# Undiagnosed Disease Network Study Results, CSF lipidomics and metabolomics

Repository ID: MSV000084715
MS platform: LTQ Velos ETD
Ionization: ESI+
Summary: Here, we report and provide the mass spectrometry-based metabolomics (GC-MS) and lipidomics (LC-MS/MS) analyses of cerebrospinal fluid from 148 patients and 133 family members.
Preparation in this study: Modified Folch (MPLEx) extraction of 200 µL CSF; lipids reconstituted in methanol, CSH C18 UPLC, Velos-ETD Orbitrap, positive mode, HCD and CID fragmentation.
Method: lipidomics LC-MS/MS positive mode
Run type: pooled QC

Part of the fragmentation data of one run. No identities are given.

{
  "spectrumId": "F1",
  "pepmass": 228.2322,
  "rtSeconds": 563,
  "mz_array": [79.108,130.153,142.100,168.178,169.136,182.204,193.202,210.087,211.265,228.235],
  "intensity_array": [2,5,2,7,8,2,15,11,9,100]
}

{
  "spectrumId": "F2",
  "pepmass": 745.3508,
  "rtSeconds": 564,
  "mz_array": [615.304,659.670,660.410,661.285,685.327,686.364,687.392,709.575,727.497,728.583],
  "intensity_array": [7,10,14,8,33,16,10,14,100,38]
}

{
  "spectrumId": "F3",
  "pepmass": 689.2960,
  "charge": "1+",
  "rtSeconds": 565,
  "mz_array": [184.073,200.989,333.083,389.146,521.108,576.176,577.170,632.238,633.234,689.295],
  "intensity_array": [55,17,22,61,15,12,79,12,100,27]
}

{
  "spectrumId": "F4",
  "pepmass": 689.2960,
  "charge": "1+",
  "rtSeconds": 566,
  "mz_array": [184.062,631.263,632.309,633.281,671.609],
  "intensity_array": [6,4,8,100,10]
}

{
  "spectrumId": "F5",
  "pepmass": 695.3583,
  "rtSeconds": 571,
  "mz_array": [184.086,184.934,457.194,610.439,635.343,637.396,639.383,651.216,659.382,677.245],
  "intensity_array": [97,23,32,30,82,78,23,34,42,100]
}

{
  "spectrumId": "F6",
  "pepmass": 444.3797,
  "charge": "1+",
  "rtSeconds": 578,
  "mz_array": [201.159,211.207,285.236,342.367,359.247,368.167,385.260,409.286,426.171,427.303],
  "intensity_array": [11,12,15,25,12,11,13,15,45,100]
}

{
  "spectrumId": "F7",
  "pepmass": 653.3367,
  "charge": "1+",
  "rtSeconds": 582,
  "mz_array": [181.026,369.183,447.171,541.159,597.219,621.312],
  "intensity_array": [23,100,31,10,17,6]
}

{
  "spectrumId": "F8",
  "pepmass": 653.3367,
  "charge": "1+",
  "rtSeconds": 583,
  "mz_array": [369.170,447.139,597.219],
  "intensity_array": [100,27,34]
}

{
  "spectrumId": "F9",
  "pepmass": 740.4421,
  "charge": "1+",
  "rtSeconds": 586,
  "mz_array": [181.026,184.073,369.183,447.170,621.307,653.342],
  "intensity_array": [7,37,100,29,7,5]
}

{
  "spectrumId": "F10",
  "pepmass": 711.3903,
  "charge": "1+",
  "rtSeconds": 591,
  "mz_array": [369.183,447.170,621.301,653.342],
  "intensity_array": [100,29,5,4]
}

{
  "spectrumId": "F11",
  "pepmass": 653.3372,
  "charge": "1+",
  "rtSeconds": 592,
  "mz_array": [181.026,353.188,369.183,447.170,597.273,621.312,653.338],
  "intensity_array": [21,6,100,32,10,5,19]
}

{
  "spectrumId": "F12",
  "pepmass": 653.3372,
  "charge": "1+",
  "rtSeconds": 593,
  "mz_array": [369.155,447.147,597.255],
  "intensity_array": [100,28,24]
}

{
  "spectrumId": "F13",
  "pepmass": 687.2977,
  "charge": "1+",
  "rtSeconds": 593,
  "mz_array": [198.993,331.087,387.150,388.154,519.112,575.175,576.178,631.238,632.242,687.301],
  "intensity_array": [26,29,77,10,16,84,16,100,23,22]
}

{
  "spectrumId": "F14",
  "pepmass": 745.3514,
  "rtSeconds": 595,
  "mz_array": [94.858,133.086,156.159,219.059,279.314,575.180,631.237,666.602,687.299,745.352],
  "intensity_array": [8,11,8,7,6,8,58,6,100,35]
}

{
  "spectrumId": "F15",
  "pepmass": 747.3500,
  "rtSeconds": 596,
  "mz_array": [687.309,688.337,689.306,729.619],
  "intensity_array": [18,59,100,6]
}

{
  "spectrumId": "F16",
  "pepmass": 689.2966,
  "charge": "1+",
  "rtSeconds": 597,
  "mz_array": [200.989,333.084,388.153,389.147,521.109,576.177,577.171,632.240,633.235,689.298],
  "intensity_array": [16,20,17,56,14,23,74,29,100,22]
}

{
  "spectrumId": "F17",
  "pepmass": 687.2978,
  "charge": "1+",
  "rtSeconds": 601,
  "mz_array": [198.992,331.086,387.149,519.111,575.173,631.236,687.299],
  "intensity_array": [21,24,67,15,79,100,23]
}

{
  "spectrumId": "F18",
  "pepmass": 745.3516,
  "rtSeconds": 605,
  "mz_array": [660.378,684.696,685.540,687.273,727.429,728.491],
  "intensity_array": [5,5,12,100,39,13]
}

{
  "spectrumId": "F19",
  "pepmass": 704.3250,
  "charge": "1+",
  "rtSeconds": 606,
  "mz_array": [184.137,569.121,619.089,643.998,644.823,648.359,685.695,687.234,695.341,696.195],
  "intensity_array": [16,6,7,6,9,8,6,100,61,17]
}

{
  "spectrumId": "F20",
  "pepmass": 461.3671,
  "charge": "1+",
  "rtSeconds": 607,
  "mz_array": [162.111,163.095,163.117,164.101,191.112,204.099,205.105,206.112,223.138,401.347],
  "intensity_array": [20,5,61,5,8,7,100,94,57,17]
}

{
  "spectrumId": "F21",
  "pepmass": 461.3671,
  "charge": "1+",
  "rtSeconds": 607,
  "mz_array": [205.121,206.114,223.141,289.158,400.360,401.329,428.321,429.370,442.443,443.398],
  "intensity_array": [21,18,100,7,7,21,23,74,11,30]
}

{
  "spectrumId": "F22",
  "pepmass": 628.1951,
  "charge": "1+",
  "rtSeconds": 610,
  "mz_array": [223.119,371.117,415.330,445.186,543.173,568.167,592.712,609.738,610.676,611.506],
  "intensity_array": [28,73,40,24,72,29,28,42,85,100]
}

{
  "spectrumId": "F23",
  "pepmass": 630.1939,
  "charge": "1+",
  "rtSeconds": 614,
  "mz_array": [371.068,373.233,545.075,570.219,572.042,586.215,594.242,611.682,612.564,613.439],
  "intensity_array": [32,73,50,58,36,33,42,35,100,39]
}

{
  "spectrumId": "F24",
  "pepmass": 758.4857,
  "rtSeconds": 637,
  "mz_array": [281.016,503.161,505.236,673.196,698.480,701.484,702.459,726.395,740.582,741.651],
  "intensity_array": [41,45,68,34,41,44,46,50,52,100]
}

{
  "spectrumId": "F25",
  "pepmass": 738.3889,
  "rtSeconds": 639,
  "mz_array": [548.228,549.254,653.237,678.438,680.330,695.302,699.746,720.598,721.571,738.388],
  "intensity_array": [27,2,1,1,1,2,1,2,2,100]
}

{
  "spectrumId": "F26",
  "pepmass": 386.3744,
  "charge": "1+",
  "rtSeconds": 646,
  "mz_array": [255.140,326.357,327.392,328.350,331.240,341.219,350.305,351.327,368.241,369.293],
  "intensity_array": [10,15,11,11,16,11,10,16,48,100]
}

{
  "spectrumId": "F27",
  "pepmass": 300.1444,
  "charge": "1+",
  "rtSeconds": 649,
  "mz_array": [237.132,239.236,240.230,241.222,253.285,254.264,258.320,282.094,283.175,283.865],
  "intensity_array": [6,8,7,8,6,13,7,56,100,6]
}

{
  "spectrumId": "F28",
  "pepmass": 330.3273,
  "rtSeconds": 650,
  "mz_array": [312.296,313.278],
  "intensity_array": [100,62]
}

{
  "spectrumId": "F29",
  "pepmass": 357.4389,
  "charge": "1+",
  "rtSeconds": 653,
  "mz_array": [209.192,265.175,269.122,283.235,297.230,310.360,311.252,321.152,339.224,340.151],
  "intensity_array": [20,23,27,22,30,52,78,28,100,19]
}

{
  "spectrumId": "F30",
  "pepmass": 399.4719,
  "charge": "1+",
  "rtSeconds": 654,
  "mz_array": [199.058,255.229,299.149,300.194,311.238,339.255,341.385,353.402,381.293,382.221],
  "intensity_array": [15,11,100,6,11,6,6,7,28,6]
}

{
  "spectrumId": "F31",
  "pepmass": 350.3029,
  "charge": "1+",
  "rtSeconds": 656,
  "mz_array": [144.063,171.078,218.086,332.250,333.160],
  "intensity_array": [6,100,88,7,5]
}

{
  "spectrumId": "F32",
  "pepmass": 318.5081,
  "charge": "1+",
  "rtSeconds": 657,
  "mz_array": [95.131,111.162,127.176,150.167],
  "intensity_array": [100,83,47,4]
}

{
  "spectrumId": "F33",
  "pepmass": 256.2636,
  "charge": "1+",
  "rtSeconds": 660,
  "mz_array": [102.027,116.135,139.088,168.161,181.201,210.187,221.154,228.176,238.145,239.140],
  "intensity_array": [18,11,9,11,9,25,13,17,100,91]
}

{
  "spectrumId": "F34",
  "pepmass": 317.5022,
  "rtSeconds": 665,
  "mz_array": [95.122,96.135,124.142,125.151,135.132,173.181,183.000,190.229,216.845,235.285],
  "intensity_array": [100,10,12,7,12,7,7,7,8,10]
}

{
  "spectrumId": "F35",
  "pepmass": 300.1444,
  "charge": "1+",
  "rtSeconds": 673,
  "mz_array": [137.116,173.060,211.104,218.981,240.188,245.190,254.066,268.936,282.130,283.113],
  "intensity_array": [7,4,8,5,6,4,5,6,25,100]
}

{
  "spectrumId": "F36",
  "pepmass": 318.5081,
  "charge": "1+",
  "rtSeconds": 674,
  "mz_array": [95.092,108.127,110.121,124.121,137.183,157.115,182.146,190.187,300.174,301.190],
  "intensity_array": [100,11,10,9,10,12,16,8,19,15]
}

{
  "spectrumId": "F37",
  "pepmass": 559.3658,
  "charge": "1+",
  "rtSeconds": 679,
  "mz_array": [429.233,474.181,499.352,501.154,503.362,522.882,523.550,540.569,541.454,542.416],
  "intensity_array": [8,13,26,21,25,13,9,23,100,40]
}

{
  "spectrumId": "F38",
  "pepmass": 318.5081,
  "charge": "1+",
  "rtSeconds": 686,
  "mz_array": [92.104,97.085,99.034,121.142,186.158,197.903,213.272,258.078,300.364,301.199],
  "intensity_array": [52,64,59,47,60,37,53,50,100,85]
}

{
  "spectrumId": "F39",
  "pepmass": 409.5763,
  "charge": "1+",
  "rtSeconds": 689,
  "mz_array": [108.110,109.120,348.700,376.653],
  "intensity_array": [6,100,6,37]
}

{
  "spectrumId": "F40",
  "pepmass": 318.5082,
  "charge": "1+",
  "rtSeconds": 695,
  "mz_array": [111.143,157.141,169.201,173.016,205.047,244.983,259.226,277.288,300.319,301.191],
  "intensity_array": [100,15,10,5,11,5,6,6,29,48]
}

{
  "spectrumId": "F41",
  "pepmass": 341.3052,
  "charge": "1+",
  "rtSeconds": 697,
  "mz_array": [81.094,95.087,97.084,109.108,111.119,123.092,137.080,249.249,267.212,285.258],
  "intensity_array": [24,43,37,30,21,25,18,16,54,100]
}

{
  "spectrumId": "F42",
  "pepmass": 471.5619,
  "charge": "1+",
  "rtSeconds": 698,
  "mz_array": [134.037,135.081,152.057,153.039],
  "intensity_array": [20,5,100,24]
}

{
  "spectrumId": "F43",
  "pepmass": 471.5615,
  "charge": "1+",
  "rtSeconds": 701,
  "mz_array": [134.044,151.994,453.286,454.281],
  "intensity_array": [21,100,5,6]
}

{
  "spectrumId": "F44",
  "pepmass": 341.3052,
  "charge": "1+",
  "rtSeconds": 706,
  "mz_array": [81.098,83.119,95.127,97.113,109.081,123.140,137.102,249.286,267.252,285.291],
  "intensity_array": [25,17,33,35,31,26,14,12,52,100]
}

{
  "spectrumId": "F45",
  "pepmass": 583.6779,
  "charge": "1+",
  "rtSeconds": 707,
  "mz_array": [453.310,497.993,499.060,523.278,524.483,525.504,538.568,552.895,565.360,566.395],
  "intensity_array": [21,19,19,44,40,100,16,19,49,32]
}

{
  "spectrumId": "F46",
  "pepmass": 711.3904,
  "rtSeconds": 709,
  "mz_array": [283.111,294.834,313.121,339.173,369.185,471.274,543.471,597.272,653.338,654.328],
  "intensity_array": [21,6,10,28,12,6,7,35,100,8]
}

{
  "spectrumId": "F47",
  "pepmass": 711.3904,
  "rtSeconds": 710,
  "mz_array": [653.334],
  "intensity_array": [100]
}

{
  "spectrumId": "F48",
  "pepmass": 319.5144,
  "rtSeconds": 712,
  "mz_array": [95.100,109.093,121.155,123.074,135.089,137.137,151.106,221.190,249.267,301.290],
  "intensity_array": [13,13,8,11,9,9,8,9,8,100]
}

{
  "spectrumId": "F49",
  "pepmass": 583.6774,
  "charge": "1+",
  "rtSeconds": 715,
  "mz_array": [219.251,498.168,523.171,524.387,525.313,538.764,540.065,565.258,566.337,567.327],
  "intensity_array": [80,38,100,55,55,30,32,97,53,41]
}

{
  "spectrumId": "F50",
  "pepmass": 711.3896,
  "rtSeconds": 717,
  "mz_array": [651.258,653.346,693.242,694.122],
  "intensity_array": [7,100,6,4]
}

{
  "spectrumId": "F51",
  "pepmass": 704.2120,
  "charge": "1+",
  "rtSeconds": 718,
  "mz_array": [371.094,373.118,431.047,445.114,446.156,447.168,668.565,669.231,686.467,687.382],
  "intensity_array": [19,24,25,32,34,48,40,100,19,25]
}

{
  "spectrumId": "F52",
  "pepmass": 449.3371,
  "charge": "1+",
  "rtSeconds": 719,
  "mz_array": [141.188,291.232,331.101,389.332,391.091,393.284,421.509,431.281,432.236,433.214],
  "intensity_array": [13,24,11,31,21,15,13,100,18,14]
}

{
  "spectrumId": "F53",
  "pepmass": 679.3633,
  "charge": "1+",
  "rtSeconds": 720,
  "mz_array": [395.350,520.496,569.429,597.082,611.182,619.375,621.271,660.495,661.599,662.492],
  "intensity_array": [51,59,98,50,63,57,63,36,100,72]
}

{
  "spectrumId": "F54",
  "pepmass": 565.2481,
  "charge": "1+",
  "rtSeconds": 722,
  "mz_array": [271.206,279.089,335.183,453.117,509.198],
  "intensity_array": [11,6,18,7,100]
}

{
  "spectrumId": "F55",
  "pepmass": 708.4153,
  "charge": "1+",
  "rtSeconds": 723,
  "mz_array": [519.010,550.208,621.436,622.412,623.749,648.286,651.140,672.648,690.476,691.573],
  "intensity_array": [7,13,100,37,11,11,7,9,16,17]
}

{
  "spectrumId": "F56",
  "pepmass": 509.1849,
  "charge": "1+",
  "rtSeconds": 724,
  "mz_array": [223.070,279.117,397.061,453.123,509.181],
  "intensity_array": [13,8,5,100,19]
}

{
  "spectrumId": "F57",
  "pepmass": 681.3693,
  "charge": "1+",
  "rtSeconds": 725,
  "mz_array": [621.297,622.298,625.286,639.381],
  "intensity_array": [24,100,4,8]
}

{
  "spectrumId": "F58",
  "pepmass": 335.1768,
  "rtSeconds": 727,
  "mz_array": [205.025,213.182,215.147,223.104,243.192,271.196,277.229,279.088,281.175],
  "intensity_array": [4,7,9,18,41,42,7,100,8]
}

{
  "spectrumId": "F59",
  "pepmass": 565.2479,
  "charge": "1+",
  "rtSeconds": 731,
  "mz_array": [215.111,241.208,271.212,279.090,335.193,453.108,509.207],
  "intensity_array": [4,4,10,5,18,7,100]
}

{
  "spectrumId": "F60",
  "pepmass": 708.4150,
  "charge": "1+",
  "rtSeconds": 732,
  "mz_array": [554.347,621.260,626.284,631.743,649.262,650.401,653.929,664.228,690.787,691.550],
  "intensity_array": [54,93,88,82,45,62,44,49,100,97]
}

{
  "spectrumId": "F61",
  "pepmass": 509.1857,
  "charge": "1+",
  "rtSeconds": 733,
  "mz_array": [223.033,279.111,397.058,453.115],
  "intensity_array": [13,9,5,100]
}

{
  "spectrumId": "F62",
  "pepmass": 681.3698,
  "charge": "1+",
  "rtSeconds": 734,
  "mz_array": [475.431,500.521,593.434,596.119,621.222,622.349,623.328,663.382,664.482,673.044],
  "intensity_array": [8,7,7,13,35,100,14,14,7,8]
}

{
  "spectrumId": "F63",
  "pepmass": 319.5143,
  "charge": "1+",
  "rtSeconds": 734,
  "mz_array": [81.090,123.144,137.094,149.173,151.156,189.227,235.225,263.174,287.268,301.307],
  "intensity_array": [9,13,8,7,11,6,6,9,7,100]
}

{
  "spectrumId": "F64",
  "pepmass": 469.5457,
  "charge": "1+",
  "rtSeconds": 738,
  "mz_array": [150.092,169.048],
  "intensity_array": [60,100]
}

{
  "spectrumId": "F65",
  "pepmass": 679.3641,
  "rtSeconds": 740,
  "mz_array": [341.193,361.142,547.284,563.204,594.341,619.273,621.352,643.178,661.432,662.410],
  "intensity_array": [14,13,11,10,35,36,26,23,83,100]
}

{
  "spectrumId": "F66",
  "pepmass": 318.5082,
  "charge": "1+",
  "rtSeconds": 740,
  "mz_array": [94.113,95.119,110.141,111.148,114.906,116.003,120.114,155.911,191.095,303.889],
  "intensity_array": [46,100,35,94,26,23,24,25,26,26]
}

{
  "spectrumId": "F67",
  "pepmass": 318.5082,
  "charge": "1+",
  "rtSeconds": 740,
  "mz_array": [98.967,111.151,123.123,127.170,137.148,157.092,183.010,283.251,300.317,301.210],
  "intensity_array": [15,23,14,9,13,20,9,9,13,100]
}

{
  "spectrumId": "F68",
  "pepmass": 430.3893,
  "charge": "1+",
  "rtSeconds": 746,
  "mz_array": [156.124,174.140,297.260,311.328,320.890,412.349,413.190],
  "intensity_array": [6,44,100,7,6,14,9]
}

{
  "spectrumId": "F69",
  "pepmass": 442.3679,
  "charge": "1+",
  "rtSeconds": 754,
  "mz_array": [313.247,357.153,369.233,382.157,383.148,384.274,385.099,406.429,424.346,425.288],
  "intensity_array": [22,50,23,52,22,22,21,15,100,66]
}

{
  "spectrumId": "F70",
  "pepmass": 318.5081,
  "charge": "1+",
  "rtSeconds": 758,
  "mz_array": [97.130,99.070,127.120,143.189,157.150,243.089,258.000,260.019,300.169,301.237],
  "intensity_array": [27,27,32,24,50,13,13,15,26,100]
}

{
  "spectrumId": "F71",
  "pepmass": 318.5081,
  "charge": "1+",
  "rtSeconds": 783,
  "mz_array": [99.080,115.101,157.035,207.193,243.118,255.241,259.135,283.000,300.188,301.139],
  "intensity_array": [18,8,58,8,10,9,9,23,24,100]
}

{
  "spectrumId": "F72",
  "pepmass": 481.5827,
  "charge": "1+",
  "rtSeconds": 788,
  "mz_array": [120.072,121.074,181.106,448.802],
  "intensity_array": [4,25,100,18]
}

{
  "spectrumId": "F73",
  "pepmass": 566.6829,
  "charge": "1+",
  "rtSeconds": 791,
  "mz_array": [437.065,467.076,481.060,506.189,507.118,510.160,523.138,531.110,548.199,549.405],
  "intensity_array": [16,13,21,26,48,22,14,19,45,100]
}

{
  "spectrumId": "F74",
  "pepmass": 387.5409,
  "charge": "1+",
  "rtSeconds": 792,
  "mz_array": [143.969,167.941,181.084,183.061,194.953,195.101,229.170,255.121,331.131,359.065],
  "intensity_array": [10,10,23,13,12,14,10,54,100,13]
}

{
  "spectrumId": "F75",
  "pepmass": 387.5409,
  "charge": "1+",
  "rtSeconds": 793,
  "mz_array": [255.154,302.339,313.181,327.097,329.040,331.166,343.271,359.702,369.434,371.304],
  "intensity_array": [29,29,17,26,26,100,15,25,77,20]
}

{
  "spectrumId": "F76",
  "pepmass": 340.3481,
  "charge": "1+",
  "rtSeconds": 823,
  "mz_array": [199.184,227.189,241.275,269.295,283.313,303.363,304.342,305.330,322.320,323.322],
  "intensity_array": [4,5,5,6,5,5,53,48,100,91]
}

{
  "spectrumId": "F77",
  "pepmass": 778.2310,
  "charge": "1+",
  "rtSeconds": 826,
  "mz_array": [371.129,439.340,440.270,441.372,447.154,503.187,504.223,505.102,741.996,743.209],
  "intensity_array": [9,18,29,14,11,12,9,20,13,100]
}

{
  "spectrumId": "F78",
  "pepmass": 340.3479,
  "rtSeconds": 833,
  "mz_array": [270.251,303.322,304.324,305.326,322.303,323.296,340.348],
  "intensity_array": [4,5,15,50,33,100,19]
}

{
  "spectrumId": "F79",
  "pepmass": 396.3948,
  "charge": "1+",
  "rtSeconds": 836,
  "mz_array": [157.991,160.007,172.007,174.023,186.023,200.038,214.054,242.086,256.100,298.148],
  "intensity_array": [33,47,95,33,100,60,21,32,25,27]
}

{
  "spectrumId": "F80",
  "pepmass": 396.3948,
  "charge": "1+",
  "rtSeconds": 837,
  "mz_array": [186.023,256.125,284.171,298.105,312.193,337.108,354.279,360.231,378.237,379.254],
  "intensity_array": [47,47,43,67,48,41,52,51,99,100]
}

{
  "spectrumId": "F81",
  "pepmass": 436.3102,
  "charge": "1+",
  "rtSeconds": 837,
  "mz_array": [376.289,394.300,436.311],
  "intensity_array": [100,18,81]
}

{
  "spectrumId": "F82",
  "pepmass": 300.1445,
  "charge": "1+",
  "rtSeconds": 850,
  "mz_array": [170.996,218.222,225.257,240.040,241.052,245.212,254.118,257.252,282.204,283.148],
  "intensity_array": [5,5,6,10,9,5,8,7,44,100]
}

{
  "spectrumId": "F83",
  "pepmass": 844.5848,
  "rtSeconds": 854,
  "mz_array": [408.194,582.091,760.146,784.357,785.416,786.205,788.474,819.053,826.403,827.361],
  "intensity_array": [46,37,53,63,54,50,97,42,100,36]
}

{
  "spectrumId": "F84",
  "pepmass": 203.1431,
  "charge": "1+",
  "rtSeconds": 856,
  "mz_array": [107.128,121.158,143.144,147.009,157.108,159.169,162.176,175.076,180.047,185.220],
  "intensity_array": [19,27,64,7,18,9,29,100,9,65]
}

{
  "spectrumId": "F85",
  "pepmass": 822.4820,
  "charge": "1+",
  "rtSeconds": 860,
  "mz_array": [300.086,386.286,518.327,548.391,604.360,737.139,766.522,805.569],
  "intensity_array": [5,15,14,8,100,5,58,5]
}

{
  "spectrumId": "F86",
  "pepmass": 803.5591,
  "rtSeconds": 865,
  "mz_array": [203.141,204.198,219.170,220.155,221.214,730.452,785.686,786.546],
  "intensity_array": [5,6,100,88,17,11,31,96]
}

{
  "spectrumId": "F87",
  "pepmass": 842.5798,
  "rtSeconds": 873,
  "mz_array": [754.794,757.289,766.633,782.430,783.366,784.528,807.039,824.253,824.869,825.610],
  "intensity_array": [41,81,46,100,80,80,44,98,72,46]
}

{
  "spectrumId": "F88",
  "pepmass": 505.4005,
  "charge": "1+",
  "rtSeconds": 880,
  "mz_array": [385.271,419.993,445.326,446.293,447.195,461.069,466.965,487.277,488.347,496.986],
  "intensity_array": [13,26,17,9,18,10,9,100,45,41]
}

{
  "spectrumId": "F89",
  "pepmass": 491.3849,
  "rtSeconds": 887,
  "mz_array": [128.953,164.921,173.026,190.108,357.147,371.164,372.168,383.861,405.931,433.184],
  "intensity_array": [14,44,12,100,29,77,15,12,13,12]
}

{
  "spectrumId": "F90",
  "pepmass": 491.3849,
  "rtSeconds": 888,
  "mz_array": [190.174,371.165,403.248,431.383,432.066,433.148,455.355,473.451,474.383,483.037],
  "intensity_array": [29,34,39,53,30,59,31,100,40,48]
}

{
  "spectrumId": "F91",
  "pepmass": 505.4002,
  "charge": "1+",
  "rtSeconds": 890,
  "mz_array": [420.018,421.046,431.347,445.277,446.251,447.247,487.291,488.301,496.775,497.497],
  "intensity_array": [14,27,14,25,15,22,100,46,37,15]
}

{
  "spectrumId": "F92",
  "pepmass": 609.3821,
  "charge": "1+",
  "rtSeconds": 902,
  "mz_array": [283.215,419.308,475.196,515.242,535.315,549.229,551.110,553.431,591.386,592.367],
  "intensity_array": [20,95,100,19,16,69,37,19,83,22]
}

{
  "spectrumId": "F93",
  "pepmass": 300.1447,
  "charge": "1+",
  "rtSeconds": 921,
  "mz_array": [215.135,240.077,241.068,242.127,245.196,254.261,255.985,259.134,282.166,283.255],
  "intensity_array": [5,8,10,6,7,13,7,5,68,100]
}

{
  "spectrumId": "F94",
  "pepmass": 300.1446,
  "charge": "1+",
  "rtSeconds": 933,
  "mz_array": [226.166,237.302,240.240,241.161,264.286,266.229,268.194,272.082,282.250,283.173],
  "intensity_array": [5,8,11,11,5,4,5,9,29,100]
}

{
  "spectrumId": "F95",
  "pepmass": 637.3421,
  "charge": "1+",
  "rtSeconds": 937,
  "mz_array": [311.116,353.189,367.205,375.070,417.129,431.163,581.250],
  "intensity_array": [4,8,12,41,4,100,6]
}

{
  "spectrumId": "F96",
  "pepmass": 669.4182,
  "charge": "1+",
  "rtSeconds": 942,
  "mz_array": [267.142,383.112,481.251,511.377,606.583,609.394,611.322,613.297,625.010,651.356],
  "intensity_array": [11,10,11,10,10,16,100,24,10,48]
}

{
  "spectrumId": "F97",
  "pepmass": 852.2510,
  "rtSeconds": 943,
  "mz_array": [355.062,356.076,357.138,371.086,373.087,445.057,446.203,447.115,505.133,816.955],
  "intensity_array": [21,9,17,9,6,7,5,7,6,100]
}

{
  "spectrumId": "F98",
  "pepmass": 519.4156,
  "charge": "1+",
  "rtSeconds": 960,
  "mz_array": [431.334,434.267,435.113,459.157,460.105,461.159,474.658,483.071,501.360,502.354],
  "intensity_array": [19,55,30,41,23,41,21,23,100,34]
}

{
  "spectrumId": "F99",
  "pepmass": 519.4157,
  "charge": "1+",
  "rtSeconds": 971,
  "mz_array": [253.168,311.311,431.289,433.943,445.369,459.107,460.045,461.263,501.429,502.321],
  "intensity_array": [6,9,12,7,6,31,9,19,100,25]
}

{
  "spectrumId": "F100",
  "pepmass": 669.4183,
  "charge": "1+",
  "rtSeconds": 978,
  "mz_array": [450.258,484.289,545.172,571.394,609.348,610.286,611.457,625.443,651.252,654.562],
  "intensity_array": [4,4,8,10,8,8,100,6,9,6]
}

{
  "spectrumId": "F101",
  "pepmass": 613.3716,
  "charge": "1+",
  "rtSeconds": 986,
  "mz_array": [444.181,445.184,499.241,500.244,501.247,556.308,557.309],
  "intensity_array": [8,9,5,46,100,5,27]
}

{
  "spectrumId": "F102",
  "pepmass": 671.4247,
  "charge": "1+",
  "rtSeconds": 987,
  "mz_array": [525.391,539.235,541.451,583.337,586.486,611.281,612.431,613.356,653.285,654.474],
  "intensity_array": [12,10,13,10,11,48,100,43,47,20]
}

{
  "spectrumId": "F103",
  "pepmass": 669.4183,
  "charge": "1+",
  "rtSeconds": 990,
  "mz_array": [425.304,440.195,539.016,571.691,609.303,611.411,625.466,626.986,638.764,651.190],
  "intensity_array": [9,9,10,10,19,100,9,9,11,10]
}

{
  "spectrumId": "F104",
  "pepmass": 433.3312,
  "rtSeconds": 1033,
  "mz_array": [85.088,99.074,127.070,141.116,149.007,275.094,289.044,293.142,307.217,415.230],
  "intensity_array": [49,17,66,78,21,88,100,27,27,15]
}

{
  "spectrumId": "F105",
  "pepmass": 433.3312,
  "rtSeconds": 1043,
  "mz_array": [85.077,99.107,127.077,149.018,275.096,289.077,293.176,307.228,416.317,433.330],
  "intensity_array": [48,16,74,24,97,100,30,25,16,19]
}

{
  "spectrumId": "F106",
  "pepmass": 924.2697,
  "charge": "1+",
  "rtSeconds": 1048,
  "mz_array": [146.982,223.064,266.999,281.052,285.010,299.061,341.017,355.070,359.028,429.093],
  "intensity_array": [22,16,17,26,31,20,54,100,26,17]
}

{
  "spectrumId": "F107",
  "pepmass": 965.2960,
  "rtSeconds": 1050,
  "mz_array": [740.621,741.758,804.828,825.556,879.532,880.597,905.432,935.288,947.655,948.732],
  "intensity_array": [100,29,25,23,71,87,38,24,25,24]
}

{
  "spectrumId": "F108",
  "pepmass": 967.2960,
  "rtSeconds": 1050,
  "mz_array": [718.686,740.734,741.561,804.585,847.170,881.691,882.656,931.704,944.948,949.857],
  "intensity_array": [18,92,27,16,20,25,100,23,18,22]
}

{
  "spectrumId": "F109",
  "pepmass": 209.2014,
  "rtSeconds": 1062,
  "mz_array": [135.081,139.106,149.040,151.129,153.137,163.173,167.043,182.204,191.042],
  "intensity_array": [7,25,76,8,10,5,56,46,100]
}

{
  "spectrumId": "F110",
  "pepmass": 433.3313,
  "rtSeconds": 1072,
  "mz_array": [85.105,99.116,127.055,141.086,148.993,275.065,289.118,293.234,307.253,416.235],
  "intensity_array": [41,17,72,84,25,100,90,25,27,18]
}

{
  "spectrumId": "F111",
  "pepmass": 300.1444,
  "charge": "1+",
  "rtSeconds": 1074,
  "mz_array": [125.035,168.186,226.195,240.235,240.984,245.115,247.196,281.290,282.284,283.221],
  "intensity_array": [12,13,14,13,10,11,14,24,88,100]
}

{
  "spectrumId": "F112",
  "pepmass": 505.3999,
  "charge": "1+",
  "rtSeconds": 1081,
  "mz_array": [385.243,427.339,445.224,447.267,461.069,478.493,487.327,488.346,497.252,499.262],
  "intensity_array": [11,10,12,40,16,11,100,16,51,12]
}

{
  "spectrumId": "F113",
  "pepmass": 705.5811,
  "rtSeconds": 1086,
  "mz_array": [184.073,185.077,186.078],
  "intensity_array": [100,26,11]
}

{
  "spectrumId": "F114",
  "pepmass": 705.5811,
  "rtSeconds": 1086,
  "mz_array": [184.058,185.011,186.042,687.590],
  "intensity_array": [100,28,12,13]
}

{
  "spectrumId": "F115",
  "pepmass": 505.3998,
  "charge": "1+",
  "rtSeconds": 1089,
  "mz_array": [429.251,445.710,447.187,469.478,470.298,483.334,487.455,488.360,497.136,505.394],
  "intensity_array": [16,16,39,10,9,10,79,53,87,100]
}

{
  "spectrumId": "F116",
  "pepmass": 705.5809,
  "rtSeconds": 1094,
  "mz_array": [184.073,185.077,186.078],
  "intensity_array": [100,25,12]
}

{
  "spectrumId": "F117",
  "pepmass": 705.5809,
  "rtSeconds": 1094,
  "mz_array": [184.090,185.040,186.023,686.567,687.554],
  "intensity_array": [100,29,11,6,12]
}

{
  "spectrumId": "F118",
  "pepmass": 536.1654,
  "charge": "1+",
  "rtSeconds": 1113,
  "mz_array": [147.066,149.045,221.085,223.064,281.051,299.062,326.966,341.018,344.977,415.037],
  "intensity_array": [16,46,14,10,100,57,15,16,17,39]
}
